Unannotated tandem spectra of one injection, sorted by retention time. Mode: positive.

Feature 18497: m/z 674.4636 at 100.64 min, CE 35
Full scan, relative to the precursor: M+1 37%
221.9588: 7
265.1285: 10
487.1147: 13
527.2608: 19
545.1706: 89
545.8617: 7
583.3994: 8
600.8015: 35
639.7549: 8
656.8874: 100

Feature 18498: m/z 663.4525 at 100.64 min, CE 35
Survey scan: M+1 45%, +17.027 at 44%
495.4428: 7
551.3554: 47
607.4122: 100
645.5512: 3

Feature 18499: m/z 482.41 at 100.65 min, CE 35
283.3219: 4
465.2624: 100

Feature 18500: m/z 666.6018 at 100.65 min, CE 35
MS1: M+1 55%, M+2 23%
554.3505: 12
562.5620: 13
578.5728: 16
603.6794: 16
609.3729: 22
610.3179: 100
630.4445: 14
635.5092: 17
648.4394: 41
649.3847: 20

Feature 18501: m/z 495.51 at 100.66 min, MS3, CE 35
183.1125: 11
194.8327: 18
243.1087: 69
250.9583: 10
261.1929: 14
299.5029: 22
313.0617: 12
329.3998: 12
341.5488: 10
479.4984: 100

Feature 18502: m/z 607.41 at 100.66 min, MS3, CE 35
495.3954: 37
551.2371: 100

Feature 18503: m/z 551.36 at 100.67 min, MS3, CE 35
495.2490: 100

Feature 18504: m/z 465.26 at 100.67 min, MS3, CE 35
133.0989: 4
176.9801: 22
182.8203: 5
221.2884: 9
270.9581: 15
283.1682: 100
314.7251: 12
347.0071: 6
377.3836: 12
421.3600: 10

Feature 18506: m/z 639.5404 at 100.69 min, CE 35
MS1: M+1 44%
369.0568: 3
371.3112: 3
389.3607: 10
400.7270: 2
495.5019: 100
512.3517: 5
513.2272: 31
611.5287: 3
621.5200: 18

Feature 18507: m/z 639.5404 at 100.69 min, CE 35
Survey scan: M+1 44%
371.4017: 7
383.4481: 18
389.3858: 7
401.3036: 7
495.5273: 32
496.4930: 100
514.0435: 26
612.2978: 7
621.5032: 16
622.5990: 18

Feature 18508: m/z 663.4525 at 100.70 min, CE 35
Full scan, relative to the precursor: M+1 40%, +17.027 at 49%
495.2919: 4
551.2898: 52
607.4475: 100

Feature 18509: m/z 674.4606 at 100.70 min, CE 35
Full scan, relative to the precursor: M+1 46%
370.4282: 19
393.0682: 13
493.3646: 12
527.4713: 22
545.2415: 65
583.4014: 24
601.0645: 47
639.4646: 27
656.6761: 26
657.2993: 100

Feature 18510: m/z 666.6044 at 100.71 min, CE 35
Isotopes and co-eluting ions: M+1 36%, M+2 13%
288.2165: 25
386.2286: 28
477.3202: 18
554.1556: 27
599.3447: 65
610.4218: 26
617.3788: 29
631.6862: 22
635.4836: 21
648.7913: 100

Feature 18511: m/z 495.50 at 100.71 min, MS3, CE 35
187.4004: 4
210.9370: 5
243.2600: 69
261.0812: 21
284.1097: 4
295.3895: 12
313.2325: 6
467.5202: 5
477.5868: 6
479.4971: 100

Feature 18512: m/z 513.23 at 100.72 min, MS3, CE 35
136.9607: 31
393.7366: 100
495.7000: 10

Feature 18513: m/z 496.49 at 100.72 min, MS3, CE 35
228.1266: 6
241.3603: 6
243.2854: 40
244.3856: 32
254.3541: 4
261.1968: 7
295.2370: 20
314.4713: 4
480.3577: 100

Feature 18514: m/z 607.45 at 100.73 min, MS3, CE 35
495.3920: 32
551.3376: 100

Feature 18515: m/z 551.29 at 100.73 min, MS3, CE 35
495.4046: 100

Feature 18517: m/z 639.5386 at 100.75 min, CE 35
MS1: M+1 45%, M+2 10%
401.0026: 5
495.5045: 100
512.6686: 10
513.2935: 21
611.6245: 4
621.4846: 7

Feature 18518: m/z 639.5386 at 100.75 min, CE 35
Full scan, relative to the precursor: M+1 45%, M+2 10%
371.3317: 6
383.4426: 15
384.4368: 16
389.1481: 10
495.4730: 49
496.5938: 100
513.0110: 18
514.0451: 39
621.5087: 8
622.5874: 18

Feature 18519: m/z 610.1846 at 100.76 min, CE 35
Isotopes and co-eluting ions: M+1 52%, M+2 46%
221.1426: 3
267.0105: 20
281.0618: 6
285.0650: 4
355.1201: 100
371.0820: 8
415.0478: 4
591.7263: 8
592.5863: 3

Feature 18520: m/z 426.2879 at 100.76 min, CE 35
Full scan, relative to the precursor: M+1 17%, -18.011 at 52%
159.1396: 13
189.2315: 10
248.9334: 11
253.1905: 23
339.2435: 29
355.1531: 15
375.9533: 24
390.8224: 25
408.0050: 100
409.4319: 50

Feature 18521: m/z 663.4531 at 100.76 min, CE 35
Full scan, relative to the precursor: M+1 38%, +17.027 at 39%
495.4014: 5
551.4171: 41
556.7344: 2
606.7932: 4
607.4128: 100

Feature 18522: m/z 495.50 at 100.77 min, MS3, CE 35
183.1071: 10
225.0228: 3
243.1937: 57
260.9878: 7
283.4160: 4
295.2346: 8
299.3558: 3
313.3083: 9
369.0489: 4
479.5582: 100

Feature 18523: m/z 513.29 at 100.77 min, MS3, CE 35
168.5047: 100

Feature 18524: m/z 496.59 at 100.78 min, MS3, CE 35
169.1329: 3
182.9391: 4
243.2302: 26
244.2246: 25
295.1980: 5
296.3886: 3
321.1888: 3
458.4417: 3
479.3410: 2
480.4996: 100

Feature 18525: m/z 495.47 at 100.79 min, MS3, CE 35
182.8815: 29
243.1520: 87
244.2211: 17
261.0172: 9
282.9386: 9
283.7408: 9
295.2564: 10
456.9748: 5
479.5748: 100
480.5164: 47

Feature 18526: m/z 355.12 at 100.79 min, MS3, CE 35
267.0882: 100
284.9697: 2
339.2374: 7

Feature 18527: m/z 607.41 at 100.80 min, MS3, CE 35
495.3887: 31
551.3453: 100

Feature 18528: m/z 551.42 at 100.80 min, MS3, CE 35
439.5732: 2
495.4174: 100

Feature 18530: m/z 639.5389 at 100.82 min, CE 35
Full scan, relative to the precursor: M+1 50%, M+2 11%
383.3749: 19
389.3162: 4
495.5342: 100
513.0779: 28
621.5250: 6

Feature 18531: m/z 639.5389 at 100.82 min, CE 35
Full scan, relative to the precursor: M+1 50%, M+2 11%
383.4396: 15
384.3287: 14
389.2935: 6
495.5464: 50
496.5906: 100
513.2404: 23
514.1723: 25
611.5410: 5
621.5899: 8
622.5617: 7

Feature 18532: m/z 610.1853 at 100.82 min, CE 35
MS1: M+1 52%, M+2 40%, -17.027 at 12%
221.0763: 7
267.0725: 15
281.0406: 12
355.1633: 100
371.0428: 7
415.0959: 4
489.1021: 3
576.8697: 5
591.7142: 7
592.8826: 3

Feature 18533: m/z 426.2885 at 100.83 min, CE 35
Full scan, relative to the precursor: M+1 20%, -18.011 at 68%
172.9672: 13
189.1644: 10
205.0764: 19
218.0244: 12
281.2801: 22
301.0886: 11
328.3636: 10
391.1851: 26
408.3145: 100
409.3506: 20

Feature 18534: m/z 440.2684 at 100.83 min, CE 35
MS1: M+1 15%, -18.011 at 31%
171.0344: 11
179.1457: 12
277.2566: 13
281.0848: 22
345.0529: 11
347.9741: 14
383.3055: 14
405.1910: 27
422.1157: 100
422.9103: 17

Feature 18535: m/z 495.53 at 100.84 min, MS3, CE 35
165.1192: 9
182.6828: 6
225.0983: 4
243.2339: 80
261.0872: 25
285.3275: 3
295.1263: 14
299.2815: 3
313.1116: 17
479.4989: 100

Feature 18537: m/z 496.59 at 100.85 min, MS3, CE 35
152.5603: 14
243.1784: 22
244.2189: 58
249.9563: 19
261.2662: 29
262.3217: 9
296.3699: 17
314.6142: 28
330.8177: 9
480.5495: 100

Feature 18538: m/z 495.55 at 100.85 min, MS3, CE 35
225.4095: 10
243.3002: 99
244.2948: 14
260.8061: 11
261.9612: 11
295.2491: 8
398.3444: 11
440.2260: 16
479.5172: 100
480.4659: 31

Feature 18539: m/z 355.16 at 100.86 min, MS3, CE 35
267.0292: 100
285.0410: 15
307.8259: 4
339.1113: 5

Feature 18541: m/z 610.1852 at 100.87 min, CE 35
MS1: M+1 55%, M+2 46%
251.0389: 4
267.0280: 28
281.1429: 8
285.1012: 2
329.0375: 3
355.0500: 100
371.1085: 18
414.8177: 4
591.4177: 2

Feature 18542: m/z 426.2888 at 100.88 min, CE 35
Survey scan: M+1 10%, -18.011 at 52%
195.1366: 35
226.9712: 36
251.2933: 36
281.0797: 100
337.9989: 32
355.2910: 47
390.4580: 28
391.1386: 32
408.4339: 51
409.2654: 40

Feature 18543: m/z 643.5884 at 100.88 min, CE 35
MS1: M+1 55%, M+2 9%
290.9021: 20
373.2480: 23
432.4649: 24
508.4269: 14
528.5098: 14
573.9509: 20
575.8857: 9
606.7316: 16
625.8315: 100
626.7133: 23

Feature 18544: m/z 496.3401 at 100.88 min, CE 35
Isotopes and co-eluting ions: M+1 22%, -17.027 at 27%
184.0279: 100
283.2993: 9
287.1311: 4
315.3654: 3
375.1065: 5
440.2625: 7
454.9191: 5
465.3373: 32
478.3583: 95
479.0814: 83

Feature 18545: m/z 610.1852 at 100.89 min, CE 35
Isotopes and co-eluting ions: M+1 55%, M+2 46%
221.1691: 14
269.1360: 16
281.0463: 10
355.1016: 65
356.0980: 67
357.1594: 100
506.9564: 7
593.3984: 8
594.5228: 9
595.3608: 15

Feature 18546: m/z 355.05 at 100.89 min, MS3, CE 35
267.1077: 100
284.3690: 4
285.0634: 7
307.8654: 6
339.0206: 4

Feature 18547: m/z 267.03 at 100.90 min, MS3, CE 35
251.0980: 100

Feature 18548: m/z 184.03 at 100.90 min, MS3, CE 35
85.9145: 100
124.8240: 38
153.9898: 16

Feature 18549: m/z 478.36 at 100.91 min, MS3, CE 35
145.4611: 6
163.1305: 10
216.2979: 5
419.2555: 100
450.5713: 11
459.0161: 10
460.4468: 3

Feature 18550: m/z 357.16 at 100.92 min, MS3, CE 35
266.9670: 10
268.0635: 18
269.0016: 100
284.7950: 4
286.9642: 33
341.1810: 7

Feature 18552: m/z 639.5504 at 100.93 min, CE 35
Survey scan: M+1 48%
336.8930: 5
371.4588: 8
383.3872: 28
389.2344: 13
401.1092: 6
495.5247: 100
513.2833: 43
539.4792: 7
603.6046: 5
621.6614: 40

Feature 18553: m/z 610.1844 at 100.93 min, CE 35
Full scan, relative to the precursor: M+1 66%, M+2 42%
221.0557: 9
222.1768: 3
267.1488: 14
267.9374: 9
281.0581: 4
355.0678: 100
356.1671: 49
371.1284: 5
416.2211: 3
593.4196: 3

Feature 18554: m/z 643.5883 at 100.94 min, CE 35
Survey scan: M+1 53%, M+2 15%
337.2145: 39
420.3173: 74
463.0969: 87
499.8469: 96
508.2421: 33
526.4662: 57
571.3922: 33
594.5132: 62
625.1622: 100
626.3508: 47

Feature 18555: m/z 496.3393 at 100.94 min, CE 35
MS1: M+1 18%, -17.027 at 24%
184.0986: 58
243.0633: 3
283.1840: 9
286.9910: 3
345.1342: 7
440.2487: 17
454.7245: 4
465.2478: 25
478.4335: 100
479.1730: 63

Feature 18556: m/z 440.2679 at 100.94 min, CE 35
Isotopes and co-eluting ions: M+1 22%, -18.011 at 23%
185.1741: 9
209.1841: 8
227.2053: 7
233.2619: 8
387.0747: 17
391.3681: 7
409.1750: 7
421.3491: 20
422.2732: 100
423.1946: 19

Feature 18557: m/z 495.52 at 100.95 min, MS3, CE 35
143.1204: 9
182.8801: 8
196.9171: 8
243.2746: 100
261.1780: 18
292.9438: 22
295.1907: 12
313.6599: 29
383.3058: 8
479.4947: 83

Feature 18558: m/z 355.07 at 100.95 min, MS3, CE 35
267.0328: 100
284.9848: 11
339.2487: 4

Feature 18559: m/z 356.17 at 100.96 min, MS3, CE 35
267.0567: 69
267.9791: 100
270.0573: 2
285.0397: 12
285.8435: 4
308.9674: 2
340.1370: 5

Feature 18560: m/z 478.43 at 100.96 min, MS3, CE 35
162.8816: 14
222.9178: 4
239.1241: 4
388.9758: 28
419.2332: 100
447.9918: 4
460.7135: 18

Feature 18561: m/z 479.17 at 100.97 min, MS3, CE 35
162.8769: 2
166.2398: 4
193.1455: 6
198.9224: 2
243.1573: 2
287.1342: 18
295.2325: 6
369.9480: 3
375.1981: 21
419.4034: 100

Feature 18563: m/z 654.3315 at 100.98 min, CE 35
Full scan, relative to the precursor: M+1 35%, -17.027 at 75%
219.1524: 5
267.1642: 2
383.2072: 5
471.1771: 2
529.3541: 2
581.4798: 3
599.5068: 4
626.5825: 4
635.5807: 10
637.3724: 100

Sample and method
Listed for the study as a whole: food metagenome, blank sample
Acquired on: LTQ-FT (Thermo Fisher Scientific)
Run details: food: Liquid milk; organism: food metagenome
Study: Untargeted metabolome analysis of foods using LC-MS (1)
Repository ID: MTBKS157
